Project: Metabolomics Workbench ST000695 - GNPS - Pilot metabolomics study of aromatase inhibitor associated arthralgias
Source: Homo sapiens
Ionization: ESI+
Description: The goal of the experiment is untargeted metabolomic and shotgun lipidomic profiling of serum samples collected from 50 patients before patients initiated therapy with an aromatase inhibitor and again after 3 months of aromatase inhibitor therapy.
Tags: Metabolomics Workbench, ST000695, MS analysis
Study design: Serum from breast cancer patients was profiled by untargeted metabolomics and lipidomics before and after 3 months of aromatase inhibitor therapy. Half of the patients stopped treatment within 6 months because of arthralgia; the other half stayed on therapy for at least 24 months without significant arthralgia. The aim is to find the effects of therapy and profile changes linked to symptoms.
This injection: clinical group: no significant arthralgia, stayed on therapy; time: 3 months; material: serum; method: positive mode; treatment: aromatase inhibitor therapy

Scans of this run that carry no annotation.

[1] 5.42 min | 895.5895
[184.073, 18]
[701.559, 100]
[895.586, 15]

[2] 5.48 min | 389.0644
[116.968, 24]
[134.978, 3]
[195.036, 100]
[371.055, 18]
[389.067, 6]

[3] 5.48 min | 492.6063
[85.101, 7]
[89.061, 3]
[149.015, 2]
[173.096, 3]
[251.041, 16]
[293.224, 11]
[307.115, 42]
[307.198, 8]
[363.172, 88]
[366.357, 7]
[419.215, 11]
[419.234, 58]
[433.264, 7]
[447.334, 25]
[447.353, 30]
[457.336, 10]
[475.299, 100]

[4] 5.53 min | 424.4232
[59.063, 100]
[101.062, 7]
[133.084, 10]
[149.025, 12]
[162.948, 9]
[195.036, 7]
[230.249, 15]
[239.149, 38]
[240.028, 9]
[250.253, 11]
[355.255, 26]
[364.199, 12]
[364.258, 87]
[364.755, 11]
[407.275, 8]
[407.336, 30]
[418.190, 9]
[424.428, 70]

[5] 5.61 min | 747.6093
[184.073, 32]
[689.559, 100]
[747.605, 31]

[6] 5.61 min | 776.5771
[184.073, 11]
[185.076, 3]
[186.080, 1]
[223.063, 1]
[281.052, 2]
[297.079, 1]
[341.018, 2]
[355.071, 4]
[371.100, 5]
[429.085, 3]
[445.114, 2]
[503.110, 1]
[519.132, 1]
[593.455, 5]
[717.440, 4]
[741.180, 1]
[741.214, 1]
[776.566, 100]

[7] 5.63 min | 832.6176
[184.074, 18]
[687.481, 2]
[774.563, 100]

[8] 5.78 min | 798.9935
[184.075, 100]
[217.016, 10]
[219.167, 4]
[411.044, 33]
[587.060, 13]
[738.545, 4]
[780.557, 4]

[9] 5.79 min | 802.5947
[203.143, 3]
[219.175, 100]
[220.178, 64]
[729.463, 5]
[785.528, 31]

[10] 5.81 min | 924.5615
[184.074, 11]
[730.535, 100]
[924.568, 26]

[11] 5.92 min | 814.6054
[184.072, 14]
[756.551, 100]
[814.602, 15]

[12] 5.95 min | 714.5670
[184.073, 31]
[520.508, 2]
[542.492, 24]
[573.486, 13]
[666.486, 40]
[703.572, 100]
[704.575, 8]

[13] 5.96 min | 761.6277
[184.073, 25]
[703.574, 100]
[761.624, 12]

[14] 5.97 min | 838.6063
[184.073, 12]
[780.553, 100]
[838.604, 15]

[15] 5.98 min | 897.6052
[184.073, 18]
[703.572, 100]
[897.599, 16]

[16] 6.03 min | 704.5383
[124.999, 2]
[184.073, 100]
[185.076, 18]
[686.566, 4]

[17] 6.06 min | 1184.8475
[184.072, 8]
[756.541, 14]
[757.555, 12]
[780.547, 33]
[780.586, 10]
[781.541, 15]
[782.568, 100]
[783.569, 53]
[784.584, 7]
[804.525, 9]
[804.546, 25]
[805.535, 19]
[806.556, 39]
[806.580, 29]
[807.566, 33]
[808.571, 7]
[809.573, 6]
[1184.844, 66]

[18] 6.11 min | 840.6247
[184.073, 12]
[782.569, 100]
[840.619, 21]

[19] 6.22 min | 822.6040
[184.073, 18]
[764.555, 22]
[819.940, 1]
[822.598, 100]

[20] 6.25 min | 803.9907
[184.073, 59]
[185.076, 5]
[782.568, 65]
[783.572, 100]
[784.573, 30]

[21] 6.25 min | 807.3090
[86.097, 3]
[125.000, 6]
[184.072, 100]
[185.076, 31]
[804.975, 10]

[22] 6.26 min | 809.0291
[124.999, 4]
[184.073, 100]
[185.076, 20]
[186.077, 7]
[806.562, 2]

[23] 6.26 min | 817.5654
[184.072, 28]
[185.077, 4]
[758.569, 6]
[759.570, 100]
[782.572, 7]
[783.573, 5]
[784.569, 8]
[806.568, 14]
[807.569, 7]
[808.577, 10]
[809.582, 6]
[810.587, 6]

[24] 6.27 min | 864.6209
[184.072, 10]
[806.568, 100]
[864.621, 15]

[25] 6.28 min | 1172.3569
[184.073, 16]
[721.461, 4]
[744.571, 6]
[745.489, 15]
[758.569, 60]
[759.569, 16]
[768.573, 5]
[770.574, 19]
[780.554, 55]
[781.557, 8]
[782.568, 100]
[783.570, 33]
[784.587, 9]
[804.552, 88]
[805.540, 14]
[806.570, 20]
[807.571, 6]
[828.544, 10]

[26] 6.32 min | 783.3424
[86.098, 2]
[125.000, 5]
[184.073, 100]
[185.076, 33]
[781.054, 10]

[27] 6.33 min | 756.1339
[184.073, 100]
[185.077, 4]

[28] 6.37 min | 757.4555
[184.073, 100]
[185.077, 14]
[186.079, 4]

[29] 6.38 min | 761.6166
[125.000, 2]
[184.073, 100]
[185.076, 45]
[186.078, 33]
[187.080, 5]
[759.131, 5]

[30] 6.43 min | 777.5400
[184.073, 7]
[419.254, 2]
[478.331, 8]
[502.329, 14]
[575.495, 4]
[576.509, 1]
[579.536, 2]
[637.418, 2]
[649.422, 5]
[664.268, 2]
[737.429, 2]
[737.458, 3]
[758.565, 19]
[759.582, 4]
[760.580, 2]
[761.580, 2]
[772.526, 2]
[777.545, 100]

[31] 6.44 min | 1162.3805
[184.073, 9]
[758.568, 100]
[759.569, 19]
[780.548, 3]
[781.554, 3]
[782.566, 22]
[783.569, 4]
[784.583, 22]
[785.586, 5]
[806.563, 4]
[807.569, 3]
[808.579, 42]
[809.587, 5]

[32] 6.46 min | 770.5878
[184.073, 100]
[185.079, 3]
[502.329, 4]
[579.531, 9]
[580.536, 11]
[581.539, 52]
[721.469, 3]
[722.480, 4]
[753.550, 5]
[758.568, 47]
[759.571, 27]
[760.580, 12]

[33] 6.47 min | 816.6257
[184.073, 16]
[758.567, 100]
[808.583, 3]

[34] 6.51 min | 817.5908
[184.073, 25]
[185.076, 2]
[758.568, 8]
[759.572, 100]
[784.581, 7]
[785.586, 4]
[808.585, 36]
[809.588, 31]

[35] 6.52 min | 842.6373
[184.074, 12]
[784.585, 100]
[842.635, 16]

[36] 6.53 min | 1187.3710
[184.073, 15]
[746.569, 8]
[747.568, 5]
[758.569, 38]
[759.572, 13]
[772.591, 6]
[780.564, 6]
[782.568, 22]
[784.586, 100]
[785.587, 26]
[786.594, 6]
[796.585, 7]
[797.582, 6]
[806.567, 50]
[807.572, 10]
[808.584, 70]
[809.587, 18]
[1187.355, 20]

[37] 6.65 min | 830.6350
[184.073, 16]
[647.498, 12]
[771.488, 13]
[772.583, 100]
[785.578, 3]
[808.581, 2]
[809.591, 2]

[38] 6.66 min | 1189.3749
[184.074, 15]
[742.582, 10]
[758.568, 12]
[759.571, 10]
[766.575, 32]
[767.578, 24]
[768.578, 11]
[784.585, 100]
[785.584, 63]
[786.590, 23]
[792.587, 17]
[793.578, 9]
[793.606, 10]
[808.584, 31]
[809.586, 26]
[810.594, 30]
[811.600, 9]
[818.605, 13]

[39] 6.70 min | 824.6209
[184.073, 18]
[766.574, 100]
[824.614, 57]

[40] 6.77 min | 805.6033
[184.073, 18]
[185.076, 2]
[551.321, 1]
[746.569, 1]
[747.607, 1]
[760.586, 13]
[761.577, 1]
[784.579, 2]
[805.594, 100]

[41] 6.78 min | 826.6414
[184.074, 15]
[768.588, 100]
[826.639, 33]

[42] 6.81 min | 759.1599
[124.999, 3]
[184.073, 100]
[185.076, 12]

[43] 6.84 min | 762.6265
[86.097, 2]
[125.000, 4]
[184.073, 100]
[185.076, 51]
[186.078, 23]
[385.273, 3]
[760.139, 10]

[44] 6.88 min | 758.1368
[125.000, 2]
[184.073, 100]
[185.076, 3]

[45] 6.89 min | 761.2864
[86.098, 3]
[125.000, 6]
[184.073, 100]
[185.076, 31]
[759.143, 8]

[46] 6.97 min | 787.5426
[86.098, 4]
[125.000, 8]
[184.072, 100]
[184.961, 6]
[185.075, 36]
[524.369, 3]
[525.373, 4]
[604.533, 3]
[785.074, 19]

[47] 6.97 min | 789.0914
[125.000, 4]
[184.073, 100]
[185.076, 29]
[186.077, 12]
[786.071, 2]

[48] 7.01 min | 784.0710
[125.000, 2]
[184.073, 100]
[185.078, 4]
[760.581, 2]
[761.581, 2]
[762.595, 3]
[763.590, 2]

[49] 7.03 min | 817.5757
[184.073, 11]
[502.323, 5]
[502.351, 2]
[506.363, 7]
[526.327, 3]
[603.545, 5]
[675.432, 4]
[675.457, 2]
[758.517, 7]
[759.574, 18]
[765.479, 3]
[786.593, 7]
[787.603, 3]
[809.587, 2]
[810.584, 3]
[810.609, 3]
[811.594, 2]
[817.582, 100]

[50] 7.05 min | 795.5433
[184.073, 26]
[185.076, 2]
[786.599, 100]
[787.603, 78]

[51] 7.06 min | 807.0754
[184.073, 27]
[786.600, 100]
[787.603, 6]
[807.076, 3]

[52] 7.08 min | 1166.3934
[184.073, 8]
[758.563, 7]
[759.572, 5]
[760.583, 43]
[761.593, 5]
[786.599, 100]
[787.603, 23]
[788.608, 4]
[808.589, 3]

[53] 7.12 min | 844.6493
[184.073, 11]
[786.600, 100]
[844.653, 15]

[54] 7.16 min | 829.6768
[184.073, 23]
[463.329, 1]
[771.620, 11]
[811.666, 1]
[812.622, 1]
[829.676, 100]

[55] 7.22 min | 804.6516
[184.073, 14]
[195.036, 3]
[253.089, 12]
[746.603, 100]
[804.653, 18]

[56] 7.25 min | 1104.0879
[264.268, 7]
[516.510, 5]
[534.523, 100]
[552.534, 40]

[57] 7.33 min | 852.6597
[184.073, 11]
[794.604, 100]
[852.653, 21]

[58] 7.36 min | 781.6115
[184.075, 4]
[387.294, 1]
[388.296, 1]
[389.300, 1]
[393.298, 1]
[558.574, 1]
[576.572, 1]
[598.490, 1]
[598.552, 11]
[612.544, 1]
[639.564, 1]
[640.566, 7]
[722.484, 1]
[722.541, 18]
[762.588, 1]
[762.610, 1]
[781.611, 100]

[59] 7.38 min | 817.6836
[184.074, 32]
[465.346, 2]
[758.511, 3]
[758.593, 4]
[759.634, 86]
[817.673, 100]

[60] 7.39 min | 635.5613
[263.232, 2]
[264.238, 2]
[335.256, 4]
[336.261, 5]
[337.271, 43]
[338.275, 42]
[339.287, 6]
[340.294, 6]
[600.504, 100]
[618.511, 70]

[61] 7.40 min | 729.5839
[294.314, 3]
[295.319, 4]
[307.297, 5]
[308.302, 4]
[337.273, 100]
[338.276, 95]
[339.288, 6]
[340.289, 6]
[390.275, 4]
[392.291, 48]
[393.295, 46]
[460.281, 6]
[461.283, 7]
[466.329, 3]
[467.331, 3]
[587.538, 6]
[588.541, 59]
[711.550, 7]

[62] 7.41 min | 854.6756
[184.072, 11]
[219.173, 5]
[796.618, 100]
[854.668, 15]

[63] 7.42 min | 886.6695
[165.092, 5]
[261.221, 5]
[263.237, 3]
[305.246, 3]
[329.247, 4]
[347.260, 5]
[357.240, 7]
[359.260, 5]
[367.220, 5]
[375.254, 7]
[385.237, 10]
[403.236, 5]
[403.257, 3]
[421.253, 12]
[431.385, 24]
[439.269, 53]
[456.286, 4]
[886.671, 100]

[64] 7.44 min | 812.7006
[86.098, 2]
[125.000, 5]
[184.073, 100]
[185.076, 33]
[794.660, 12]
[810.053, 8]

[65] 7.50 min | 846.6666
[184.074, 11]
[788.614, 100]
[846.660, 20]

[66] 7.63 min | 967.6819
[184.073, 13]
[773.648, 100]
[967.674, 21]

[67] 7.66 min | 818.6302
[184.073, 18]
[759.528, 9]
[760.581, 100]

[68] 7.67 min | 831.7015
[184.073, 29]
[773.646, 82]
[831.690, 100]

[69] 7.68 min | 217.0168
[55.056, 1]
[55.064, 1]
[57.941, 1]
[83.049, 1]
[98.978, 3]
[111.045, 4]
[115.962, 1]
[134.985, 1]
[136.081, 1]
[144.953, 1]
[155.070, 8]
[158.008, 1]
[173.081, 10]
[174.976, 2]
[175.981, 2]
[175.994, 3]
[199.093, 1]
[217.018, 100]

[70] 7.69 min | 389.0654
[116.968, 27]
[134.980, 4]
[195.036, 100]
[371.054, 19]
[389.061, 6]

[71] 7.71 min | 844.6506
[184.073, 11]
[785.549, 4]
[786.598, 100]

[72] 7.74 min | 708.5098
[383.142, 2]
[439.202, 4]
[495.265, 25]
[551.326, 27]
[607.388, 34]
[651.201, 2]
[663.449, 73]
[667.232, 16]
[708.510, 100]

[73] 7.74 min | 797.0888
[184.072, 100]
[185.076, 12]
[250.248, 15]
[264.269, 8]
[598.568, 4]
[612.562, 6]
[613.561, 38]
[613.584, 6]
[614.574, 16]
[616.606, 25]
[736.536, 23]
[737.557, 23]
[772.614, 19]
[778.642, 17]
[778.664, 22]
[780.546, 5]
[789.599, 12]
[797.085, 9]

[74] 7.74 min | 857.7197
[184.072, 16]
[195.035, 13]
[799.665, 100]
[857.714, 14]
